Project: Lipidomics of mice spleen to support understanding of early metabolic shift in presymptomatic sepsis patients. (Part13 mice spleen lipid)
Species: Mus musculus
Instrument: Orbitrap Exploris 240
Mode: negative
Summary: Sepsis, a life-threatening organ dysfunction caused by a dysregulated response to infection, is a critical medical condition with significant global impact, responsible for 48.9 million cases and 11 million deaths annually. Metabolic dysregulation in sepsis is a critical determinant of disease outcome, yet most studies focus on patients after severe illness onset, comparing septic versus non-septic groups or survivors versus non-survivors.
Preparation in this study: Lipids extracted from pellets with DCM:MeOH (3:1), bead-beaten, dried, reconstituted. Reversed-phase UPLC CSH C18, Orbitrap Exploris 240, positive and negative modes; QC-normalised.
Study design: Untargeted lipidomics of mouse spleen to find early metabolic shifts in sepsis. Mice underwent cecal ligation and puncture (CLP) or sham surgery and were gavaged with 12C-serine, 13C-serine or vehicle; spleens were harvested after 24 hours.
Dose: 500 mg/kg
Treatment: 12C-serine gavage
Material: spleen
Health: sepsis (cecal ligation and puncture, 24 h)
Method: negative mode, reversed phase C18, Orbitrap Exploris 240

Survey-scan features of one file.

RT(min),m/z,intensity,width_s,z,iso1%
1.88,205.840,3.1e5,27,-,-
1.92,206.973,2.7e6,29,1,5
1.92,221.842,3.9e5,27,-,-
1.92,493.242,2.9e5,29,-,-
1.93,221.025,3.2e5,29,1,11
1.94,341.049,2.8e5,28,-,-
1.98,663.995,2.2e6,10,-,-
1.98,697.973,1.0e6,6,1,41
1.98,367.185,5.7e5,3,-,-
1.98,683.005,5.5e5,10,1,58
1.98,623.109,4.0e5,10,-,-
1.99,371.066,2.7e6,4,1,25
1.99,720.011,9.3e5,10,1,57
1.99,1131.185,4.2e5,5,-,-
1.99,301.023,4.1e5,5,-,-
1.99,440.888,4.1e5,4,-,-
1.99,615.118,3.9e5,6,-,-
1.99,502.859,3.7e5,10,-,-
1.99,667.116,3.6e5,10,-,-
1.99,521.082,3.5e5,5,-,-
1.99,810.015,3.1e5,6,-,-
1.99,625.031,3.1e5,6,-,-
2.00,573.109,2.5e6,7,1,41
2.00,572.112,1.8e6,7,-,-
2.00,203.087,1.3e6,6,-,-
2.00,507.121,8.9e5,4,1,45
2.00,664.060,7.8e5,6,1,54
2.00,695.110,7.5e5,5,1,35
2.00,695.976,7.5e5,5,1,64
2.00,701.086,7.2e5,10,1,68
2.00,635.059,7.2e5,5,1,42
2.00,1122.192,4.8e5,8,-,-
2.00,625.105,4.7e5,10,-,-
2.00,719.091,4.6e5,10,1,63
2.00,203.074,4.4e5,6,-,-
2.00,1126.264,4.0e5,3,1,95
2.00,227.022,3.0e5,5,-,-
2.00,315.058,2.8e5,5,-,-
2.01,607.137,2.1e6,5,1,59
2.01,359.083,8.1e5,5,1,36
2.01,606.140,5.7e5,5,-,-
2.01,560.134,5.2e5,5,-,-
2.03,298.046,1.6e6,5,-,-
2.03,299.043,1.1e6,5,-,-
2.03,285.065,8.1e5,4,-,-
2.03,683.055,7.5e5,8,-,-
2.03,1123.193,5.9e5,6,-,-
2.03,1130.185,5.6e5,8,-,-
2.03,431.032,4.6e5,5,-,-
2.03,201.071,4.0e5,5,-,-
2.03,618.058,3.9e5,5,-,-
2.03,749.044,2.9e5,5,-,-
2.03,680.022,2.6e5,4,-,-
2.03,570.846,2.6e5,17,-,-
2.04,561.131,2.1e6,5,1,44
2.04,675.024,6.1e5,10,-,-
2.04,317.072,5.0e5,4,-,-
2.04,243.053,4.7e5,5,-,-
2.04,448.064,3.1e5,5,-,-
2.05,327.233,9.7e5,4,-,-
2.05,447.063,6.3e5,6,-,-
2.05,722.009,6.2e5,10,1,59
2.05,748.044,3.7e5,8,-,-
2.05,693.135,3.1e5,6,-,-
2.05,678.062,3.1e5,10,1,59
2.05,626.106,2.9e5,8,-,-
2.06,730.039,6.5e5,10,1,60
2.06,889.369,6.2e5,3,1,60
2.06,649.089,4.9e5,6,1,53
2.07,674.024,1.3e6,11,-,-
2.07,728.105,4.9e5,4,-,-
2.07,433.011,3.0e5,5,-,-
2.08,727.105,6.5e5,5,-,-
2.08,1204.168,3.3e5,9,1,49
2.08,693.034,3.2e5,10,-,-
2.09,701.999,8.4e5,5,1,62
2.09,683.078,6.0e5,5,1,65
2.09,668.032,5.8e5,11,1,51
2.09,712.028,4.5e5,6,-,-
2.09,658.004,4.3e5,10,1,49
2.10,664.995,9.0e5,10,-,-
2.10,637.052,6.5e5,3,1,46
2.11,585.981,4.5e5,3,-,-
2.11,587.978,4.0e5,3,-,-
2.11,1051.169,2.9e5,3,1,94
2.12,577.084,1.4e6,3,1,45
2.12,596.010,6.8e5,3,1,44
2.12,210.950,5.3e5,4,-,-
2.12,711.074,2.9e5,3,1,47
2.13,256.955,4.6e5,5,-,-
2.13,606.037,4.5e5,4,1,52
2.13,785.092,3.6e5,3,-,-
2.13,497.092,3.1e5,5,1,52
2.14,490.111,2.0e6,3,1,22
2.14,494.105,6.1e5,3,-,-
2.16,464.163,1.3e6,7,1,21
2.16,458.128,4.8e5,4,-,-
2.16,249.978,4.2e5,7,-,-
2.16,221.025,3.6e5,13,-,-
2.16,452.139,2.6e5,3,-,-
2.16,320.886,2.6e5,10,-,-
2.17,474.192,7.4e5,6,1,21
2.17,357.014,5.8e5,7,1,30
2.17,505.051,3.7e5,5,-,-
2.17,873.397,3.4e5,7,1,72
2.17,225.008,3.2e5,5,-,-
2.17,495.221,3.0e5,7,-,-
2.18,311.169,1.6e6,5,1,17
2.18,325.184,1.5e6,5,1,20
2.18,421.226,9.5e5,5,1,25
2.18,339.200,7.9e5,5,1,19
2.18,297.153,6.5e5,5,1,17
2.18,752.510,6.4e5,3,1,49
2.18,265.148,4.8e5,5,1,13
2.18,735.520,4.3e5,3,1,44
2.18,277.184,4.2e5,5,1,25
2.18,731.065,3.8e5,5,1,66
2.18,365.246,3.8e5,3,-,-
2.18,291.200,3.1e5,4,-,-
2.18,683.504,3.0e5,4,1,48
2.18,429.266,2.8e5,6,-,-
2.19,417.244,6.5e5,6,1,19
2.19,604.150,5.0e5,6,-,-
2.19,429.195,4.2e5,3,1,29
2.19,288.936,3.9e5,16,1,20
2.20,373.045,1.1e6,7,1,32
2.20,431.032,7.1e5,10,1,42
2.20,672.137,4.1e5,5,-,-
2.20,445.084,3.5e5,6,1,45
2.21,803.397,3.7e5,5,1,52
2.21,542.179,2.7e5,7,-,-
2.22,477.141,2.8e5,3,-,-
2.22,801.401,2.7e5,5,-,-
2.23,1044.173,2.2e6,3,1,97
2.23,1043.172,1.9e6,3,-,-
2.23,953.122,1.0e6,3,-,-
2.23,954.122,9.9e5,3,1,95
2.23,300.026,9.2e5,5,-,-
2.23,303.233,8.2e5,4,1,28
2.23,203.087,8.1e5,5,-,-
2.23,859.345,6.9e5,3,1,53
2.23,494.105,6.6e5,3,-,-
2.23,449.043,5.6e5,4,1,42
2.23,458.128,4.6e5,4,-,-
2.23,452.139,3.5e5,3,-,-
2.23,465.207,3.1e5,3,-,-
2.24,490.111,2.0e6,3,1,24
2.24,584.078,1.9e6,4,1,40
2.24,666.005,1.5e6,3,1,46
2.24,301.023,6.2e5,4,1,15
2.24,464.074,3.7e5,2,-,-
2.24,1026.161,3.2e5,3,-,-
2.24,466.071,3.1e5,3,-,-
2.24,235.926,2.9e5,15,-,-
2.25,717.105,1.3e6,4,1,54
2.25,680.057,7.4e5,6,1,66
2.25,653.106,6.9e5,3,-,-
2.25,1194.188,6.8e5,2,1,85
2.25,655.064,6.6e5,5,1,57
2.25,256.955,4.7e5,6,-,-
2.25,1193.188,4.6e5,3,-,-
2.26,785.092,2.4e6,4,1,62
2.26,707.076,1.8e6,4,1,51
2.26,645.947,1.1e6,4,1,50
2.26,591.118,6.8e5,3,1,43
2.26,649.943,4.8e5,3,-,-
2.26,597.080,2.8e5,2,-,-
2.26,599.057,2.8e5,3,-,-
2.26,581.048,2.8e5,5,-,-
2.28,734.095,1.3e6,4,1,69
2.28,670.030,1.1e6,5,1,55
2.28,816.021,9.7e5,4,1,61
2.29,787.067,2.6e6,4,1,72
2.29,805.993,2.4e6,4,1,62
2.29,797.962,1.0e6,5,1,59
2.29,537.114,9.0e5,5,1,42
2.29,573.090,7.0e5,5,1,52
2.29,600.109,5.2e5,4,1,39
2.29,700.021,4.5e5,3,1,55
2.29,701.982,3.3e5,3,-,-
2.29,759.074,2.7e5,3,1,68
2.30,661.976,1.5e6,3,1,54
2.30,682.034,1.3e6,3,1,29
2.30,795.964,8.2e5,4,1,73
2.30,683.057,7.0e5,4,1,52
2.30,660.001,6.6e5,4,1,65
2.30,665.972,6.0e5,3,-,-
2.30,210.950,5.0e5,6,-,-
2.30,681.096,4.7e5,3,1,51
2.30,691.953,3.6e5,3,-,-
2.30,1128.150,3.4e5,3,-,-
2.30,219.845,3.2e5,6,-,-
2.33,600.005,1.6e6,7,-,-
2.33,1054.148,4.8e5,3,-,-
2.34,533.118,1.2e6,6,-,-
2.34,201.071,7.8e5,5,-,-
2.34,627.068,7.6e5,6,-,-
2.34,619.015,5.0e5,7,-,-
2.35,1012.127,1.4e6,7,1,69
2.35,947.197,1.4e6,5,-,-
2.35,948.196,1.3e6,5,-,-
2.35,227.496,8.0e5,4,-,-
2.35,552.147,6.5e5,6,-,-
2.36,524.112,2.4e6,7,1,34
2.36,203.074,1.7e6,5,-,-
2.36,549.090,1.3e6,7,1,39
2.36,608.986,8.5e5,6,-,-
2.36,544.038,8.3e5,6,-,-
2.36,464.315,7.4e5,3,-,-
2.36,551.011,5.4e5,6,-,-
2.37,610.985,7.4e5,4,-,-
2.37,601.007,5.7e5,9,-,-
2.37,975.158,4.9e5,5,-,-
2.38,606.038,2.7e6,7,-,-
2.38,501.087,2.6e6,6,1,27
2.38,607.038,2.3e6,6,1,39
2.38,551.147,1.3e6,6,-,-
2.40,811.320,1.2e6,3,-,-
2.41,522.084,6.9e5,3,-,-
2.41,583.986,4.1e5,3,-,-
2.42,785.092,2.2e6,4,1,49
2.42,568.089,1.4e6,3,-,-
2.42,1022.155,1.2e6,4,1,83
2.42,1134.221,7.7e5,3,-,-
2.42,599.059,2.9e5,3,-,-
2.43,795.964,1.7e6,4,1,70
2.43,707.076,1.5e6,4,1,72
2.43,805.993,1.4e6,5,1,69
2.43,445.085,1.1e6,9,-,-
2.43,373.045,8.5e5,7,-,-
2.43,734.097,8.4e5,4,1,39
2.43,374.045,3.9e5,3,-,-
2.43,447.083,3.2e5,3,-,-
2.44,797.962,2.0e6,4,1,44
2.44,787.064,1.8e6,5,1,62
2.44,595.095,1.3e6,5,1,48
2.44,652.044,9.2e5,5,1,54
2.44,1059.133,4.3e5,3,1,104
2.44,683.055,3.8e5,4,-,-
2.44,691.997,3.3e5,4,-,-
2.44,1070.159,3.2e5,3,-,-
2.44,1086.145,3.1e5,3,1,76
2.45,642.015,2.6e6,5,1,46
2.45,623.955,1.1e6,5,1,38
2.45,680.057,1.1e6,5,1,58
2.45,635.981,9.5e5,4,1,35
2.45,816.022,3.1e5,3,-,-
2.45,1068.161,3.0e5,3,-,-
2.45,571.111,2.7e5,3,-,-
2.46,670.028,2.5e6,5,1,54
2.46,659.999,1.5e6,5,1,51
2.46,621.958,9.8e5,5,1,42
2.46,663.995,5.5e5,8,1,43
2.46,656.067,3.9e5,3,-,-
2.52,547.092,1.3e6,4,1,36
2.52,566.017,6.1e5,4,1,41
2.52,555.988,4.9e5,4,1,40
2.53,210.950,7.0e5,26,-,-
2.55,700.021,5.5e5,5,1,53
2.55,681.096,4.4e5,5,1,55
2.55,710.049,4.4e5,4,-,-
2.56,729.995,5.8e5,8,1,56
2.56,711.073,5.5e5,12,1,52
2.56,721.964,3.8e5,6,1,47
2.56,719.966,3.2e5,7,1,53
2.59,256.955,5.7e5,27,1,6
2.60,607.059,2.3e6,5,1,46
2.60,625.984,9.1e5,5,1,50
2.60,615.955,9.1e5,5,1,40
2.60,636.012,3.0e5,5,1,46
2.60,619.950,2.8e5,4,1,41
2.64,206.973,2.3e6,27,1,5
2.64,547.092,5.2e5,6,1,38
2.66,680.057,7.8e5,5,1,49
2.68,671.099,2.0e6,4,1,58
2.68,785.093,5.7e5,4,1,66
2.68,787.067,4.8e5,5,1,64
2.69,805.993,4.4e5,5,1,58
2.69,795.964,4.1e5,5,1,59
2.69,833.073,3.0e5,5,1,79
2.69,734.095,2.6e5,4,1,63
2.70,465.304,8.2e5,4,1,30
2.70,205.840,3.9e5,25,-,-
2.70,215.868,3.2e5,25,-,-
2.78,757.073,2.9e5,4,1,61
2.79,547.092,4.7e5,5,1,40
2.80,670.028,2.7e6,5,1,48
2.80,659.999,1.2e6,6,1,51
2.80,663.995,4.6e5,6,1,43
2.82,680.057,1.3e6,5,1,55
2.82,207.837,3.9e5,26,-,-
2.83,221.842,4.4e5,25,-,-
2.83,445.084,3.6e5,5,1,36
2.84,219.845,6.8e5,25,-,-
2.85,729.995,2.9e5,3,1,61
2.88,738.014,2.6e6,10,1,45
2.88,771.992,9.8e5,8,1,55
2.88,742.051,3.7e5,3,-,-
2.89,769.995,7.3e5,9,-,-
2.89,699.124,5.4e5,8,-,-
2.89,730.119,5.2e5,8,-,-
2.89,757.026,4.7e5,9,-,-
2.90,1314.197,7.6e5,8,-,-
2.90,201.071,5.2e5,6,-,-
2.90,697.127,3.8e5,9,-,-
2.90,699.049,2.8e5,8,-,-
2.91,1278.222,8.2e5,7,-,-
2.91,732.023,4.5e5,8,-,-
2.92,225.025,2.4e6,6,-,-
2.92,1276.222,2.3e6,8,-,-
2.92,729.120,1.7e6,9,-,-
2.92,636.151,1.3e6,6,1,55
2.92,680.158,1.3e6,5,-,-
2.92,203.074,9.5e5,5,-,-
2.92,285.065,7.9e5,4,-,-
2.92,738.080,7.2e5,6,-,-
2.92,759.022,5.3e5,8,-,-
2.92,767.154,4.8e5,8,-,-
2.92,701.047,4.0e5,4,-,-
2.94,1308.202,2.6e6,8,1,108
2.94,203.087,2.2e6,6,-,-
2.94,635.150,1.7e6,6,-,-
2.94,317.071,1.7e6,5,-,-
2.94,433.103,1.5e6,5,1,35
2.94,684.154,1.5e6,4,-,-
2.94,359.083,1.1e6,5,-,-
2.94,731.066,7.6e5,3,1,56
2.94,634.153,5.3e5,6,-,-
2.94,227.494,4.5e5,5,-,-
2.94,1315.198,4.1e5,7,1,64
2.94,357.085,4.0e5,6,-,-
2.94,758.026,3.8e5,9,-,-
2.94,570.846,3.0e5,8,-,-
2.95,709.078,8.5e5,6,1,72
2.95,521.082,8.4e5,6,-,-
2.95,739.082,6.4e5,6,-,-
2.95,522.083,5.7e5,3,-,-
2.95,689.138,5.6e5,7,1,59
2.95,672.149,3.0e5,9,-,-
2.96,1277.222,1.5e6,8,-,-
2.96,650.127,8.2e5,7,-,-
2.96,581.140,7.8e5,5,1,47
2.96,749.043,5.7e5,10,-,-
2.96,796.027,5.2e5,10,-,-
2.96,770.995,4.4e5,8,-,-
2.96,434.872,3.3e5,4,-,-
2.97,775.105,6.6e5,9,1,62
2.97,1279.221,3.5e5,8,-,-
2.97,502.859,3.3e5,3,-,-
2.97,741.134,2.9e5,3,-,-
2.98,804.058,5.4e5,9,1,56
2.98,701.074,3.9e5,5,-,-
2.98,700.124,2.7e5,3,-,-
2.99,655.068,1.6e6,7,1,58
2.99,748.043,1.2e6,10,-,-
2.99,794.030,6.6e5,10,1,60
2.99,740.013,6.3e5,9,-,-
2.99,822.064,3.0e5,2,-,-
3.00,712.070,3.2e5,3,-,-
3.01,991.419,4.3e5,3,-,-
3.01,859.108,2.6e5,3,-,-
3.02,631.078,1.0e6,5,1,55
3.02,518.142,8.1e5,3,1,29
3.02,954.281,6.8e5,5,1,76
3.02,936.358,5.9e5,5,1,58
3.02,964.310,5.7e5,5,1,64
3.02,502.223,5.3e5,4,-,-
3.02,935.357,5.1e5,6,-,-
3.02,741.024,3.0e5,3,-,-
3.02,781.094,2.6e5,3,-,-
3.03,505.051,1.7e6,5,1,49
3.03,791.123,1.1e6,4,1,72
3.03,492.194,8.8e5,3,-,-
3.03,473.270,5.3e5,4,1,29
3.03,494.192,3.3e5,3,-,-
3.03,486.160,3.3e5,3,-,-
3.05,431.033,5.9e5,4,1,41
3.05,421.226,3.4e5,4,1,32
3.05,420.068,2.7e5,5,1,24
3.06,416.074,1.0e6,5,1,18
3.06,299.027,9.5e5,5,-,-
3.06,384.161,3.5e5,5,1,27
3.06,426.103,3.2e5,4,-,-
3.06,355.158,3.2e5,4,-,-
3.06,374.132,2.8e5,4,-,-
3.07,523.061,3.2e5,5,-,-
3.10,651.102,6.6e5,3,-,-
3.10,711.067,5.7e5,4,1,66
3.10,729.995,4.8e5,4,1,53
3.10,670.028,4.5e5,3,1,52
3.10,740.019,4.2e5,4,-,-
3.10,1274.225,3.5e5,3,-,-
3.10,219.845,3.1e5,7,-,-
3.10,256.955,3.1e5,7,-,-
3.10,1272.224,2.9e5,3,-,-
3.10,661.996,2.7e5,2,-,-
3.11,709.096,4.6e5,3,-,-
3.11,210.950,4.0e5,6,-,-
3.11,571.111,3.9e5,4,1,51
3.12,518.142,2.4e6,3,1,29
